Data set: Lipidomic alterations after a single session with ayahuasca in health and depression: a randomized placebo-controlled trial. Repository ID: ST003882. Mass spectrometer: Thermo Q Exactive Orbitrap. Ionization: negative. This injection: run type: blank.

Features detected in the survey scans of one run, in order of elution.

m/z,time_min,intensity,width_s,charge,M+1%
141.063,3.79,1.1e5,6,-,-
299.150,3.79,9.1e4,50,-,-
136.017,3.79,6.8e4,6,-,-
385.970,3.81,1.6e5,116,-,-
201.035,3.81,9.7e4,8,-,-
213.113,3.81,7.6e4,16,-,-
116.080,3.81,7.2e4,17,-,-
414.872,3.82,1.1e5,38,-,-
494.827,3.82,7.8e4,16,-,-
410.162,3.82,7.3e4,10,-,-
147.970,3.82,7.2e4,12,-,-
188.972,3.82,6.9e4,23,-,-
314.873,3.83,9.1e4,52,-,-
396.146,3.83,8.8e4,72,-,-
156.951,3.83,8.4e4,44,-,-
491.245,3.83,7.8e4,6,-,-
373.897,3.84,3.5e5,120,-,-
230.934,3.84,1.0e5,47,-,-
550.839,3.84,7.5e4,21,-,-
125.900,3.86,1.2e5,9,-,-
371.170,3.86,8.4e4,7,-,-
271.119,3.86,8.3e4,9,-,-
352.857,3.86,7.6e4,10,-,-
390.914,3.87,2.4e5,65,-,-
401.218,3.87,9.6e4,47,-,-
178.095,3.87,8.2e4,148,-,-
550.768,3.87,6.7e4,14,-,-
114.936,3.88,6.9e4,14,-,-
231.087,3.89,8.6e4,39,-,-
413.221,3.89,8.5e4,9,-,-
444.262,3.89,7.8e4,12,-,-
217.108,3.89,7.1e4,29,-,-
351.220,3.90,2.7e5,8,-,-
337.236,3.90,2.1e5,9,-,-
122.033,3.90,9.5e4,24,-,-
189.979,3.93,8.3e4,3,-,-
331.176,3.93,6.9e4,20,-,-
334.896,3.94,3.5e5,129,-,-
131.061,3.94,7.7e4,12,-,-
282.252,3.95,7.9e4,12,-,-
257.103,3.95,6.6e4,13,-,-
237.950,3.96,1.2e5,76,-,-
471.882,3.96,8.3e4,44,-,-
165.019,3.96,6.8e4,12,-,-
194.906,3.98,8.9e4,33,-,-
171.020,3.98,8.1e4,76,-,-
431.835,3.98,6.6e4,8,-,-
442.866,4.00,1.8e5,101,-,-
172.966,4.00,7.0e4,5,-,-
243.953,4.03,1.3e5,30,-,-
141.063,4.03,1.1e5,8,-,-
220.011,4.03,7.3e4,9,-,-
375.166,4.03,6.8e4,6,-,-
418.968,4.03,6.6e4,16,-,-
146.974,4.03,6.5e4,6,-,-
257.139,4.04,9.3e4,18,-,-
238.996,4.04,7.7e4,13,-,-
132.923,4.04,7.5e4,8,-,-
334.938,4.04,7.2e4,5,-,-
214.969,4.04,6.6e4,5,-,-
125.900,4.05,1.1e5,10,-,-
512.838,4.05,9.9e4,59,-,-
352.857,4.05,7.9e4,7,-,-
406.288,4.05,7.3e4,5,-,-
141.011,4.06,2.6e5,21,-,-
216.920,4.06,1.2e5,15,-,-
216.989,4.06,1.1e5,5,-,-
468.836,4.07,8.0e4,31,-,-
494.828,4.07,7.7e4,11,-,-
223.028,4.07,6.7e4,21,-,-
140.973,4.09,1.3e5,15,-,-
206.980,4.09,6.8e4,5,-,-
358.951,4.10,8.0e4,5,-,-
343.176,4.11,7.4e4,7,-,-
216.985,4.12,7.0e4,16,-,-
229.108,4.13,9.3e4,16,-,-
567.224,4.13,8.3e4,7,-,-
194.940,4.15,7.7e4,41,-,-
303.145,4.15,6.6e4,11,-,-
221.066,4.16,3.0e5,3,-,-
113.061,4.16,1.0e5,47,-,-
352.857,4.16,7.0e4,7,-,-
136.936,4.16,6.7e4,4,-,-
141.011,4.17,2.7e5,14,-,-
223.798,4.17,8.5e4,58,-,-
214.968,4.17,6.6e4,10,-,-
332.884,4.18,8.6e4,63,-,-
114.936,4.18,7.7e4,12,-,-
157.994,4.18,7.7e4,60,-,-
472.917,4.18,7.4e4,26,-,-
401.218,4.18,6.8e4,12,-,-
146.919,4.19,6.9e4,7,-,-
141.012,4.21,1.8e5,9,-,-
444.864,4.21,8.7e4,20,-,-
534.820,4.21,7.9e4,12,-,-
417.322,4.21,7.7e4,44,-,-
257.103,4.22,6.7e4,6,-,-
294.942,4.22,6.5e4,15,-,-
129.019,4.23,9.4e4,121,-,-
146.974,4.23,7.5e4,17,-,-
358.951,4.23,7.3e4,13,-,-
225.113,4.23,7.0e4,5,-,-
132.923,4.23,6.9e4,9,-,-
285.207,4.23,6.7e4,20,-,-
146.960,4.24,1.6e5,28,-,-
147.013,4.24,8.2e4,79,-,-
245.103,4.24,6.9e4,14,-,-
213.113,4.24,6.7e4,25,-,-
435.861,4.25,9.7e4,71,-,-
410.162,4.25,8.9e4,21,-,-
254.907,4.25,7.3e4,26,-,-
624.236,4.25,6.7e4,10,-,-
146.971,4.27,1.4e5,90,-,-
316.925,4.27,1.1e5,42,-,-
286.951,4.27,9.3e4,39,-,-
256.958,4.27,8.3e4,10,-,-
169.936,4.27,6.7e4,10,-,-
127.076,4.29,9.6e4,23,-,-
172.106,4.29,7.4e4,9,-,-
361.187,4.29,7.0e4,17,-,-
136.936,4.29,6.7e4,7,-,-
376.944,4.30,7.7e4,43,-,-
255.124,4.30,6.6e4,11,-,-
141.011,4.31,2.6e5,6,-,-
156.951,4.31,8.5e4,18,-,-
145.087,4.31,7.1e4,20,-,-
188.972,4.33,6.8e4,32,-,-
437.276,4.34,7.7e4,10,-,-
550.839,4.34,7.0e4,7,-,-
147.970,4.35,7.1e4,25,-,-
387.202,4.35,7.1e4,20,-,-
301.129,4.35,7.1e4,13,-,-
193.087,4.35,6.8e4,4,-,-
125.900,4.36,1.5e5,33,-,-
229.144,4.36,7.0e4,21,-,-
345.155,4.38,8.1e4,53,-,-
271.119,4.39,9.0e4,71,-,-
169.017,4.39,8.7e4,41,-,-
175.097,4.39,7.7e4,66,-,-
318.037,4.40,1.0e5,43,-,-
229.045,4.40,7.1e4,10,-,-
183.005,4.41,1.0e5,20,-,-
157.035,4.41,7.6e4,21,-,-
253.144,4.41,6.7e4,5,-,-
375.166,4.43,9.0e4,37,-,-
331.176,4.43,7.6e4,15,-,-
227.092,4.43,7.6e4,43,-,-
147.014,4.43,7.5e4,19,-,-
141.011,4.44,3.2e5,6,-,-
146.960,4.44,1.7e5,15,-,-
189.007,4.44,9.8e4,12,-,-
231.087,4.44,7.9e4,29,-,-
131.061,4.44,7.0e4,9,-,-
452.072,4.44,6.8e4,9,-,-
136.863,4.44,6.7e4,15,-,-
217.014,4.45,2.7e5,20,-,-
520.281,4.45,6.8e4,7,-,-
381.033,4.46,6.6e4,16,-,-
624.236,4.47,7.5e4,18,-,-
271.228,4.51,1.0e5,30,-,-
291.007,4.51,8.5e4,15,-,-
298.247,4.51,6.6e4,10,-,-
216.989,4.52,1.3e5,19,-,-
243.160,4.52,8.7e4,39,-,-
212.928,4.52,7.3e4,51,-,-
330.902,4.53,7.7e4,14,-,-
173.045,4.55,9.3e4,42,-,-
197.020,4.55,9.0e4,11,-,-
153.092,4.55,7.8e4,11,-,-
428.915,4.56,7.3e4,18,-,-
356.977,4.57,1.2e5,7,-,-
224.023,4.57,9.4e4,32,-,-
161.045,4.57,8.1e4,38,-,-
341.196,4.57,6.7e4,19,-,-
355.010,4.58,1.1e5,12,-,-
319.034,4.58,7.1e4,12,-,-
520.281,4.59,9.5e4,15,-,-
257.139,4.62,9.8e4,31,-,-
417.322,4.62,8.9e4,18,-,-
401.218,4.62,8.3e4,23,-,-
251.148,4.62,7.9e4,8,-,-
217.108,4.62,7.5e4,26,-,-
213.113,4.62,7.1e4,12,-,-
127.897,4.63,6.6e4,23,-,-
470.885,4.63,6.6e4,4,-,-
141.063,4.64,1.2e5,15,-,-
141.024,4.64,1.2e5,17,-,-
225.149,4.64,8.3e4,16,-,-
123.056,4.64,7.0e4,25,-,-
313.238,4.64,6.6e4,7,-,-
391.315,4.66,8.8e4,6,-,-
221.182,4.66,7.0e4,7,-,-
314.873,4.66,6.9e4,5,-,-
361.187,4.66,6.8e4,20,-,-
259.155,4.67,7.8e4,31,-,-
206.980,4.67,7.6e4,10,-,-
182.989,4.67,6.6e4,12,-,-
217.090,4.68,1.1e5,23,-,-
574.966,4.68,7.7e4,6,-,-
229.144,4.68,7.5e4,14,-,-
117.056,4.68,7.4e4,23,-,-
389.181,4.68,7.4e4,12,-,-
465.273,4.69,9.0e4,9,-,-
396.876,4.69,7.3e4,11,-,-
147.970,4.70,6.9e4,18,-,-
375.275,4.72,1.1e5,5,-,-
147.013,4.72,7.9e4,49,-,-
357.192,4.72,7.7e4,29,-,-
547.311,4.72,7.1e4,10,-,-
216.985,4.72,6.7e4,7,-,-
146.960,4.73,1.7e5,30,-,-
154.944,4.73,8.3e4,4,-,-
431.228,4.73,8.0e4,19,-,-
217.021,4.74,8.4e4,11,-,-
387.203,4.74,7.3e4,10,-,-
597.217,4.74,7.2e4,18,-,-
132.923,4.75,9.3e4,46,-,-
283.191,4.75,8.3e4,31,-,-
175.097,4.75,7.8e4,7,-,-
376.944,4.77,7.6e4,12,-,-
215.165,4.78,7.6e4,49,-,-
169.017,4.78,6.9e4,7,-,-
141.024,4.79,1.1e5,17,-,-
146.974,4.79,7.7e4,7,-,-
229.108,4.79,6.9e4,34,-,-
289.129,4.80,8.1e4,7,-,-
332.884,4.80,7.4e4,6,-,-
298.156,4.80,7.0e4,6,-,-
259.119,4.81,7.4e4,59,-,-
415.233,4.81,7.3e4,6,-,-
369.301,4.81,6.7e4,10,-,-
141.011,4.83,2.8e5,35,-,-
225.113,4.83,8.0e4,26,-,-
345.155,4.83,6.9e4,6,-,-
256.958,4.83,6.6e4,8,-,-
156.981,4.83,6.6e4,7,-,-
127.040,4.85,1.2e5,26,-,-
270.252,4.85,8.8e4,34,-,-
315.181,4.85,7.4e4,8,-,-
147.014,4.85,6.7e4,8,-,-
401.218,4.86,8.7e4,17,-,-
155.108,4.86,8.6e4,33,-,-
194.940,4.86,7.7e4,18,-,-
146.918,4.86,7.4e4,29,-,-
483.263,4.86,7.1e4,14,-,-
183.005,4.86,7.0e4,12,-,-
285.207,4.86,6.7e4,15,-,-
318.037,4.88,9.1e4,28,-,-
157.994,4.88,8.0e4,17,-,-
175.097,4.89,8.3e4,30,-,-
433.208,4.89,6.7e4,4,-,-
657.382,4.90,8.8e4,3,-,-
547.311,4.90,8.1e4,23,-,-
512.838,4.90,7.8e4,18,-,-
445.243,4.91,7.4e4,8,-,-
358.950,4.91,7.0e4,9,-,-
275.026,4.92,8.9e4,20,-,-
111.020,4.92,8.2e4,3,-,-
323.221,4.92,7.7e4,26,-,-
222.976,4.92,7.3e4,7,-,-
300.081,4.94,9.2e4,18,-,-
331.176,4.94,9.1e4,12,-,-
301.165,4.94,7.3e4,7,-,-
817.579,4.95,1.8e5,67,-,-
194.906,4.95,7.8e4,23,-,-
300.262,4.95,7.3e4,82,-,-
435.861,4.95,6.6e4,14,-,-
216.919,4.96,1.5e5,33,-,-
140.973,4.96,1.3e5,20,-,-
417.322,4.96,7.3e4,20,-,-
300.912,4.96,6.6e4,9,-,-
217.014,4.97,3.0e5,40,-,-
141.022,4.97,2.8e5,149,-,-
169.017,4.97,7.3e4,31,-,-
156.981,4.97,7.1e4,11,-,-
332.884,4.97,7.0e4,8,-,-
389.076,4.97,6.9e4,12,-,-
389.182,4.97,6.7e4,16,-,-
257.140,4.99,9.2e4,34,-,-
146.960,5.00,1.7e5,42,-,-
216.989,5.00,1.5e5,17,-,-
285.207,5.00,7.9e4,7,-,-
116.080,5.00,7.8e4,45,-,-
541.323,5.00,7.7e4,9,-,-
229.144,5.00,7.2e4,9,-,-
376.891,5.00,6.9e4,7,-,-
211.931,5.01,8.0e4,12,-,-
167.071,5.01,7.5e4,10,-,-
624.236,5.02,9.9e4,45,-,-
171.066,5.02,9.7e4,33,-,-
122.025,5.02,6.7e4,7,-,-
182.989,5.02,6.6e4,5,-,-
217.108,5.03,8.5e4,25,-,-
369.301,5.03,6.7e4,15,-,-
216.916,5.05,1.3e5,27,-,-
176.981,5.05,9.2e4,43,-,-
352.948,5.05,8.3e4,23,-,-
412.874,5.05,7.5e4,21,-,-
490.873,5.05,7.4e4,26,-,-
230.934,5.05,6.9e4,38,-,-
165.041,5.05,6.8e4,24,-,-
465.273,5.06,1.3e5,21,-,-
241.181,5.06,1.1e5,12,-,-
243.160,5.06,1.0e5,39,-,-
407.265,5.06,9.6e4,29,-,-
131.061,5.06,6.8e4,48,-,-
512.838,5.08,8.9e4,6,-,-
315.181,5.08,6.7e4,7,-,-
197.963,5.10,2.1e5,69,-,-
280.236,5.10,1.3e5,59,-,-
445.243,5.10,7.6e4,18,-,-
391.305,5.11,7.5e4,5,-,-
343.037,5.11,7.3e4,6,-,-
125.043,5.12,1.0e5,48,-,-
345.155,5.12,8.9e4,36,-,-
259.155,5.12,8.2e4,7,-,-
163.040,5.12,8.1e4,23,-,-
574.965,5.12,7.4e4,9,-,-
185.028,5.12,7.3e4,12,-,-
299.150,5.13,1.1e5,134,-,-
431.228,5.13,9.0e4,21,-,-
341.196,5.13,7.2e4,9,-,-
255.124,5.13,7.0e4,20,-,-
127.076,5.14,8.1e4,28,-,-
371.170,5.16,7.0e4,11,-,-
155.108,5.17,9.4e4,77,-,-
418.913,5.17,8.4e4,96,-,-
146.919,5.17,8.1e4,33,-,-
410.163,5.17,7.3e4,11,-,-
375.184,5.18,2.7e5,6,-,-
251.148,5.18,6.9e4,32,-,-
396.877,5.18,6.7e4,7,-,-
567.224,5.19,1.3e5,53,-,-
117.056,5.19,7.5e4,11,-,-
253.144,5.19,7.4e4,10,-,-
522.239,5.19,7.1e4,8,-,-
134.865,5.21,1.5e5,56,-,-
217.017,5.21,1.3e5,13,-,-
375.275,5.21,9.8e4,8,-,-
508.812,5.21,7.3e4,17,-,-
597.217,5.22,9.3e4,12,-,-
216.915,5.22,8.8e4,10,-,-
396.146,5.22,7.2e4,21,-,-
146.974,5.22,7.2e4,15,-,-
301.129,5.22,6.9e4,25,-,-
365.246,5.23,2.8e5,6,-,-
217.088,5.23,1.4e5,67,-,-
231.943,5.23,8.2e4,27,-,-
245.103,5.23,6.7e4,29,-,-
367.243,5.24,1.2e5,4,-,-
141.063,5.24,1.1e5,10,-,-
372.865,5.24,7.4e4,19,-,-
139.076,5.24,7.0e4,18,-,-
182.989,5.24,6.8e4,8,-,-
141.011,5.25,2.8e5,31,-,-
140.986,5.25,7.1e4,21,-,-
193.087,5.25,7.0e4,7,-,-
141.061,5.27,1.4e5,61,-,-
347.878,5.27,8.5e4,7,-,-
217.090,5.28,1.2e5,10,-,-
415.233,5.28,8.2e4,63,-,-
169.936,5.28,7.4e4,7,-,-
147.014,5.28,6.8e4,10,-,-
356.977,5.29,9.8e4,37,-,-
391.316,5.29,8.3e4,11,-,-
547.311,5.29,7.1e4,5,-,-
230.028,5.30,8.9e4,78,-,-
299.186,5.30,7.3e4,12,-,-
116.080,5.30,7.0e4,12,-,-
215.165,5.30,6.8e4,5,-,-
297.280,5.30,6.7e4,12,-,-
141.012,5.32,2.4e5,12,-,-
406.936,5.32,7.7e4,19,-,-
146.918,5.33,7.6e4,14,-,-
231.087,5.33,7.6e4,40,-,-
147.970,5.33,6.5e4,20,-,-
216.989,5.34,1.4e5,20,-,-
229.144,5.34,1.1e5,44,-,-
146.960,5.35,1.6e5,34,-,-
146.961,5.35,1.3e5,10,-,-
357.192,5.36,9.3e4,15,-,-
424.856,5.36,9.2e4,20,-,-
343.037,5.36,7.3e4,9,-,-
178.095,5.36,7.3e4,9,-,-
111.020,5.36,7.0e4,9,-,-
407.265,5.38,1.2e5,17,-,-
300.081,5.38,9.3e4,15,-,-
323.220,5.39,1.1e5,7,-,-
221.999,5.39,9.5e4,57,-,-
597.217,5.39,8.4e4,6,-,-
216.989,5.41,1.4e5,4,-,-
378.985,5.41,1.3e5,22,-,-
140.973,5.41,1.2e5,22,-,-
457.998,5.41,1.0e5,23,-,-
219.999,5.41,8.8e4,56,-,-
256.958,5.41,7.4e4,9,-,-
197.118,5.41,6.7e4,5,-,-
568.948,5.41,6.6e4,9,-,-
531.284,5.42,1.6e5,8,-,-
156.981,5.42,1.1e5,26,-,-
